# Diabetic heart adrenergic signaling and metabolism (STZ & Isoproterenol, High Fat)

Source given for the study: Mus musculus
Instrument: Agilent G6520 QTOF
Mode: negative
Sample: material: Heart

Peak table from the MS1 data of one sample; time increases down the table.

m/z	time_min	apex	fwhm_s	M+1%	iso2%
390.023	3.90	7.8e2	53	-	-
315.042	3.90	7.7e2	39	-	-
131.035	3.90	7.3e2	20	-	-
202.054	3.90	7.1e2	9	-	-
249.043	3.93	1.0e3	23	-	-
217.054	3.93	7.5e2	21	-	-
636.202	3.93	6.4e2	9	-	-
349.019	3.95	1.1e3	12	-	-
330.978	3.95	7.6e2	5	-	-
146.028	3.97	1.2e3	73	-	-
531.104	3.98	1.3e3	23	-	-
249.040	3.98	1.1e3	7	-	-
149.046	3.98	8.6e2	52	-	-
71.015	3.98	8.5e2	22	-	-
444.140	3.98	7.5e2	66	-	-
465.123	4.03	1.4e3	18	-	-
198.956	4.03	1.1e3	22	-	-
325.028	4.03	8.9e2	22	-	-
349.017	4.05	1.2e3	12	-	-
143.036	4.05	7.9e2	52	-	-
180.991	4.05	6.3e2	20	-	-
233.005	4.07	8.9e2	10	-	-
422.233	4.07	6.6e2	7	-	-
233.040	4.07	6.2e2	18	-	-
290.991	4.08	8.5e2	62	-	-
623.218	4.08	7.4e2	35	-	-
113.026	4.10	9.0e2	57	-	-
280.984	4.10	6.6e2	24	-	-
265.031	4.12	7.0e2	14	-	-
235.064	4.13	1.1e3	24	-	-
332.271	4.13	7.0e2	15	-	-
279.231	4.13	6.1e2	8	-	-
430.138	4.15	1.4e3	53	-	-
691.980	4.15	6.0e2	14	-	-
938.004	4.17	9.8e2	215	-	-
191.057	4.17	8.9e2	34	-	-
210.072	4.17	8.9e2	25	-	-
392.019	4.18	7.2e2	60	-	-
531.104	4.20	1.1e3	13	-	-
94.926	4.20	6.2e2	119	-	-
293.181	4.22	1.0e3	15	-	-
315.044	4.22	6.9e2	25	-	-
406.161	4.23	1.1e3	39	-	-
162.842	4.23	6.2e2	13	-	-
293.178	4.25	8.3e2	11	-	-
380.975	4.25	6.6e2	28	-	-
367.244	4.27	8.4e2	63	-	-
603.962	4.27	6.2e2	23	-	-
285.101	4.28	1.5e3	58	-	-
422.229	4.28	8.0e2	14	-	-
174.059	4.28	6.3e2	71	-	-
208.073	4.30	1.4e3	42	-	-
253.218	4.30	9.3e2	16	-	-
288.994	4.30	7.1e2	57	-	-
286.910	4.30	6.0e2	9	-	-
233.045	4.32	8.6e2	22	-	-
193.056	4.33	9.3e2	12	-	-
102.977	4.33	7.9e2	31	-	-
242.222	4.33	6.3e2	8	-	-
351.227	4.35	6.6e2	11	-	-
195.907	4.37	8.9e2	30	-	-
176.897	4.37	7.1e2	14	-	-
699.497	4.38	9.4e2	68	-	-
271.102	4.40	1.5e3	35	-	-
297.256	4.40	1.2e3	8	-	-
332.273	4.40	6.1e2	25	-	-
138.020	4.40	6.0e2	12	-	-
257.926	4.42	8.8e2	34	-	-
171.138	4.45	7.8e2	38	-	-
337.315	4.46	1.2e3	15	-	-
599.236	4.46	7.3e2	41	-	-
245.183	4.48	7.3e2	9	-	-
180.991	4.48	6.7e2	6	-	-
889.961	4.48	6.4e2	137	-	-
325.031	4.50	9.8e2	31	-	-
447.143	4.50	8.5e2	5	-	-
519.112	4.50	5.9e2	25	-	-
297.248	4.51	1.3e3	9	-	-
674.483	4.53	6.7e2	80	-	-
198.955	4.55	9.6e2	40	-	-
447.134	4.55	9.1e2	10	-	-
389.311	4.55	6.4e2	33	-	-
422.229	4.61	9.5e2	81	-	-
176.897	4.63	9.1e2	40	-	-
193.057	4.63	7.1e2	11	-	-
233.002	4.65	9.8e2	43	-	-
691.976	4.65	7.9e2	99	-	-
272.886	4.65	7.1e2	16	-	-
233.043	4.71	8.5e2	12	-	-
265.148	4.71	7.7e2	24	-	-
330.925	4.71	6.0e2	12	-	-
1010.004	4.73	7.7e2	57	-	-
213.185	4.73	6.8e2	16	-	-
248.049	4.75	8.4e2	12	-	-
280.986	4.75	6.8e2	14	-	-
269.216	4.80	9.1e2	11	-	-
275.107	4.80	8.9e2	36	-	-
1015.991	4.80	6.0e2	36	-	-
160.843	4.81	8.5e2	23	-	-
130.994	4.81	7.9e2	54	-	-
312.908	4.81	7.7e2	54	-	-
389.309	4.83	8.2e2	114	-	-
674.486	4.83	7.3e2	90	-	-
230.985	4.85	6.2e2	13	-	-
208.935	4.86	1.4e3	81	-	-
289.062	4.86	1.3e3	15	-	-
177.041	4.88	9.7e2	33	-	-
198.956	4.90	7.9e2	64	-	-
248.044	4.90	7.9e2	4	-	-
723.497	4.91	1.0e3	141	-	-
845.609	4.91	8.8e2	66	-	-
259.924	4.91	6.4e2	6	-	-
285.101	4.93	1.5e3	32	-	-
599.231	4.98	6.6e2	21	-	-
635.209	5.01	1.0e3	44	-	-
211.131	5.01	7.0e2	18	-	-
286.913	5.03	8.0e2	41	-	-
233.041	5.03	7.8e2	7	-	-
248.974	5.06	1.4e3	64	-	-
444.141	5.08	6.0e2	12	-	-
871.621	5.09	8.2e2	15	-	-
256.237	5.09	7.6e2	26	-	-
325.026	5.13	8.8e2	26	-	-
211.126	5.13	6.5e2	9	-	-
272.884	5.14	7.6e2	56	-	-
465.129	5.16	9.7e2	14	48	-
161.010	5.16	6.2e2	22	-	-
233.046	5.18	7.6e2	25	-	-
828.992	5.18	6.7e2	53	-	-
176.900	5.19	8.1e2	12	-	-
332.271	5.21	7.5e2	50	-	-
198.953	5.24	9.2e2	24	-	-
367.243	5.24	7.8e2	34	-	-
637.208	5.24	7.3e2	77	-	-
217.074	5.24	6.5e2	15	-	-
111.001	5.26	6.4e2	30	-	-
289.056	5.29	1.3e3	13	-	-
380.977	5.29	8.0e2	49	-	-
275.104	5.29	7.9e2	19	-	-
217.072	5.31	6.3e2	33	-	-
407.163	5.31	6.2e2	14	-	-
345.093	5.33	6.8e2	9	-	-
256.233	5.34	6.4e2	11	-	-
673.481	5.36	1.2e3	190	-	-
699.498	5.36	8.4e2	25	-	-
176.896	5.36	7.9e2	18	-	-
136.933	5.38	7.8e2	16	-	-
483.380	5.38	7.2e2	26	-	-
265.147	5.38	6.3e2	4	-	-
293.176	5.41	1.4e3	26	-	-
120.039	5.41	9.4e2	88	-	-
161.009	5.41	8.2e2	10	-	-
302.924	5.43	8.0e2	21	-	-
280.984	5.43	7.2e2	64	-	-
285.099	5.44	1.4e3	30	-	-
227.201	5.44	6.6e2	28	-	-
208.072	5.46	1.2e3	22	-	-
171.137	5.46	6.3e2	26	-	-
271.101	5.53	1.4e3	58	-	-
465.143	5.53	7.3e2	31	-	-
213.964	5.53	6.6e2	10	-	-
125.043	5.54	1.1e3	75	-	-
162.840	5.54	8.3e2	42	-	-
195.906	5.54	8.2e2	64	-	-
257.927	5.54	7.2e2	23	-	-
265.147	5.56	6.6e2	16	-	-
199.805	5.56	6.3e2	57	-	-
130.996	5.58	7.2e2	11	-	-
281.249	5.58	7.0e2	20	-	-
289.060	5.59	1.3e3	21	-	-
208.074	5.59	9.7e2	6	-	-
603.962	5.59	6.7e2	49	-	-
157.123	5.59	6.7e2	23	-	-
161.009	5.63	6.1e2	11	-	-
330.920	5.63	6.0e2	57	-	-
332.268	5.64	6.9e2	17	-	-
193.058	5.64	6.3e2	21	-	-
313.181	5.66	1.1e3	27	-	-
171.139	5.68	1.0e3	40	-	-
176.899	5.68	9.4e2	16	-	-
230.987	5.68	6.7e2	41	-	-
406.159	5.71	1.0e3	68	-	-
256.237	5.72	6.8e2	67	-	-
710.945	5.72	6.0e2	50	-	-
284.268	5.74	6.7e2	13	-	-
227.201	5.76	8.3e2	22	-	-
325.027	5.77	1.0e3	39	-	-
161.012	5.77	7.6e2	54	-	-
233.003	5.79	1.1e3	7	-	-
256.240	5.79	6.8e2	9	-	-
217.028	5.81	7.9e2	41	-	-
281.245	5.81	6.7e2	17	-	-
699.494	5.84	7.2e2	26	-	-
599.238	5.84	7.1e2	24	-	-
275.108	5.86	8.7e2	57	-	-
877.946	5.86	6.4e2	81	-	-
289.058	5.89	1.1e3	9	-	-
130.995	5.89	6.1e2	11	-	-
248.974	5.91	1.2e3	90	-	-
871.627	5.91	7.5e2	81	-	-
233.045	5.92	7.6e2	31	-	-
230.988	5.92	6.7e2	12	-	-
636.213	5.92	6.6e2	60	-	-
959.974	5.96	1.5e3	97	-	-
136.934	5.96	9.0e2	39	-	-
367.244	5.96	7.4e2	30	-	-
422.233	5.96	7.3e2	16	-	-
199.005	5.97	7.5e2	11	-	-
199.008	5.99	9.4e2	15	-	-
182.921	5.99	7.0e2	36	-	-
199.808	5.99	6.0e2	5	-	-
312.910	6.01	6.4e2	9	-	-
233.001	6.06	1.2e3	21	-	-
210.934	6.07	6.0e2	11	-	-
272.886	6.09	7.4e2	15	-	-
217.028	6.11	7.8e2	39	-	-
330.978	6.12	6.0e2	23	-	-
177.042	6.14	9.9e2	72	-	-
265.151	6.14	6.6e2	26	-	-
199.806	6.17	7.0e2	9	-	-
193.054	6.17	6.5e2	32	-	-
257.925	6.19	7.6e2	36	-	-
380.978	6.24	7.1e2	19	-	-
635.210	6.26	1.1e3	166	46	-
991.952	6.26	1.1e3	510	-	-
208.936	6.27	1.2e3	25	-	-
158.127	6.27	6.2e2	26	-	-
443.136	6.31	1.3e3	9	-	-
233.003	6.31	9.6e2	8	-	-
332.272	6.31	6.8e2	42	-	-
233.043	6.32	8.5e2	9	-	-
180.989	6.34	6.5e2	10	-	-
263.004	6.34	5.9e2	7	-	-
209.070	6.37	8.0e2	30	-	-
312.908	6.37	6.2e2	16	-	-
233.047	6.39	7.8e2	9	-	-
284.270	6.39	6.2e2	7	-	-
699.496	6.40	8.7e2	144	-	-
637.216	6.40	6.0e2	24	-	-
257.923	6.44	6.9e2	19	-	-
325.033	6.45	1.1e3	17	-	-
275.105	6.47	1.0e3	11	-	-
221.080	6.47	8.9e2	11	-	-
249.040	6.47	8.4e2	10	-	-
272.884	6.47	6.6e2	13	-	-
198.955	6.50	9.4e2	78	-	-
691.977	6.54	7.7e2	85	-	-
233.001	6.55	9.9e2	23	-	-
1010.003	6.55	7.6e2	94	-	-
280.987	6.55	6.9e2	27	-	-
828.991	6.55	6.9e2	95	-	-
406.159	6.57	1.2e3	178	39	-
444.132	6.57	7.0e2	9	-	-
430.975	6.57	6.0e2	27	-	-
613.898	6.59	6.5e2	86	-	-
330.974	6.59	6.0e2	7	-	-
221.081	6.62	1.1e3	14	-	-
465.138	6.65	9.0e2	23	-	-
289.063	6.69	1.1e3	10	-	-
637.206	6.69	6.3e2	16	-	-
329.289	6.70	6.8e2	39	-	-
227.199	6.72	7.3e2	12	-	-
367.244	6.72	7.2e2	76	-	-
325.024	6.74	7.4e2	9	-	-
111.001	6.77	7.8e2	59	-	-
217.027	6.79	6.4e2	13	-	-
1122.019	6.80	1.1e3	306	-	-
177.044	6.82	1.1e3	12	-	-
136.937	6.82	1.0e3	59	-	-
312.907	6.82	6.6e2	33	-	-
444.134	6.82	6.0e2	26	-	-
285.101	6.84	1.6e3	41	-	-
120.037	6.84	6.7e2	9	-	-
291.099	6.85	6.1e2	30	-	-
599.234	6.87	8.1e2	100	57	-
102.978	6.90	6.1e2	15	-	-
174.060	6.92	6.7e2	27	-	-
209.067	6.94	6.2e2	16	-	-
332.274	6.94	6.0e2	9	-	-
195.907	6.95	9.6e2	72	-	-
227.129	6.97	9.4e2	20	-	-
249.039	6.97	8.3e2	32	-	-
330.919	6.97	6.3e2	24	-	-
230.986	6.99	7.0e2	59	-	-
257.928	6.99	6.3e2	15	-	-
807.988	7.00	1.3e3	7	22	-
227.203	7.00	8.6e2	21	-	-
196.906	7.00	6.7e2	27	-	-
265.149	7.02	8.2e2	18	-	-
465.123	7.02	7.7e2	14	-	-
1010.004	7.03	8.1e2	131	-	-
198.957	7.05	7.4e2	23	-	-
271.100	7.07	1.4e3	23	-	-
938.994	7.08	9.5e2	77	-	-
245.043	7.10	7.7e2	33	-	-
210.930	7.10	6.1e2	7	-	-
286.913	7.12	8.1e2	45	-	-
102.976	7.13	8.0e2	76	-	-
233.042	7.15	8.3e2	6	-	-
599.235	7.15	7.8e2	67	-	-
723.496	7.17	9.4e2	64	-	-
465.136	7.17	8.1e2	10	-	-
637.212	7.17	5.9e2	27	53	-
169.088	7.18	7.0e2	15	-	-
312.913	7.18	6.1e2	10	-	-
116.962	7.20	1.5e3	96	-	-
176.897	7.20	1.1e3	110	-	-
256.237	7.20	8.0e2	67	-	-
162.840	7.22	7.4e2	38	-	-
422.230	7.23	1.0e3	90	-	-
230.984	7.25	1.1e3	15	-	-
345.096	7.25	6.8e2	12	-	-
430.973	7.25	6.5e2	7	-	-
125.044	7.25	6.1e2	17	-	-
392.292	7.28	1.1e3	146	-	-
195.907	7.28	7.5e2	6	-	-
312.909	7.28	6.3e2	14	-	-
177.042	7.30	1.1e3	47	-	-
845.611	7.32	7.6e2	152	-	-
272.887	7.33	9.2e2	10	-	-
249.039	7.33	9.1e2	34	-	-
285.098	7.37	1.6e3	15	-	-
120.038	7.37	8.4e2	31	-	-
257.925	7.37	8.1e2	27	-	-
325.030	7.38	1.1e3	56	-	-
196.903	7.38	6.9e2	14	-	-
389.310	7.38	6.2e2	53	-	-
230.990	7.38	6.0e2	20	-	-
176.984	7.40	6.9e2	44	-	-
160.842	7.42	6.6e2	22	-	-
613.899	7.43	6.5e2	147	-	-
174.062	7.45	6.1e2	15	-	-
259.922	7.45	6.0e2	30	-	-
198.955	7.47	7.9e2	55	-	-
286.909	7.47	6.3e2	15	-	-
227.129	7.48	1.1e3	22	-	-
176.895	7.48	9.9e2	10	-	-
272.883	7.48	9.0e2	28	-	-
209.070	7.48	7.8e2	29	-	-
691.977	7.50	7.5e2	69	-	-
674.480	7.50	6.4e2	21	-	-
312.908	7.50	6.3e2	15	-	-
171.136	7.52	6.1e2	35	-	-
208.935	7.53	1.4e3	71	-	-
637.203	7.53	7.5e2	16	-	-
430.974	7.53	7.1e2	54	-	-
889.960	7.53	7.0e2	33	-	-
442.137	7.55	1.0e3	19	-	-
286.914	7.55	6.1e2	10	-	-
230.987	7.57	6.6e2	24	-	-
257.924	7.62	6.9e2	9	-	-
202.053	7.62	6.5e2	17	-	-
845.612	7.65	7.3e2	53	-	-
174.954	7.65	5.9e2	23	-	-
233.002	7.66	1.4e3	76	-	-
285.100	7.68	1.5e3	43	-	-
174.060	7.68	7.5e2	82	-	-
61.990	7.70	6.8e2	13	-	-
271.102	7.71	1.4e3	28	-	-
130.993	7.73	9.7e2	21	-	-
129.092	7.75	9.5e2	13	-	-
380.979	7.75	7.7e2	5	-	-
136.937	7.76	1.1e3	31	-	-
193.057	7.80	6.8e2	28	-	-
171.140	7.83	7.3e2	8	-	-
275.107	7.85	1.1e3	97	-	-
336.899	7.85	7.5e2	51	-	-
389.308	7.85	6.7e2	25	-	-
325.026	7.86	9.6e2	12	-	-
265.147	7.86	9.0e2	72	-	-
316.882	7.86	7.0e2	21	-	-
177.043	7.88	9.9e2	53	-	-
871.627	7.88	6.4e2	111	-	-
284.267	7.90	6.3e2	31	-	-
180.990	7.90	6.3e2	19	-	-
195.811	7.91	7.9e2	49	-	-
265.028	7.91	6.7e2	31	-	-
173.958	7.91	6.3e2	59	-	-
465.148	7.93	8.6e2	19	-	-
245.045	7.93	6.1e2	19	-	-
465.122	7.95	8.0e2	11	-	-
162.839	7.95	6.0e2	68	-	-
332.272	7.96	7.3e2	36	-	-
193.053	7.96	7.2e2	14	-	-
389.312	7.96	7.0e2	36	-	-
241.217	7.96	6.9e2	37	-	-
272.885	7.98	1.1e3	19	-	-
120.039	7.98	8.6e2	67	-	-
289.060	8.00	1.4e3	62	-	-
208.936	8.01	1.2e3	34	-	-
157.122	8.01	9.1e2	25	-	-
274.054	8.01	6.7e2	41	-	-
195.909	8.03	8.4e2	8	-	-
111.001	8.03	6.7e2	43	-	-
280.982	8.06	8.9e2	12	-	-
316.882	8.06	7.4e2	10	-	-
380.974	8.06	6.7e2	18	-	-
234.999	8.06	6.6e2	7	-	-
312.913	8.06	6.6e2	12	-	-
215.092	8.06	6.4e2	14	-	-
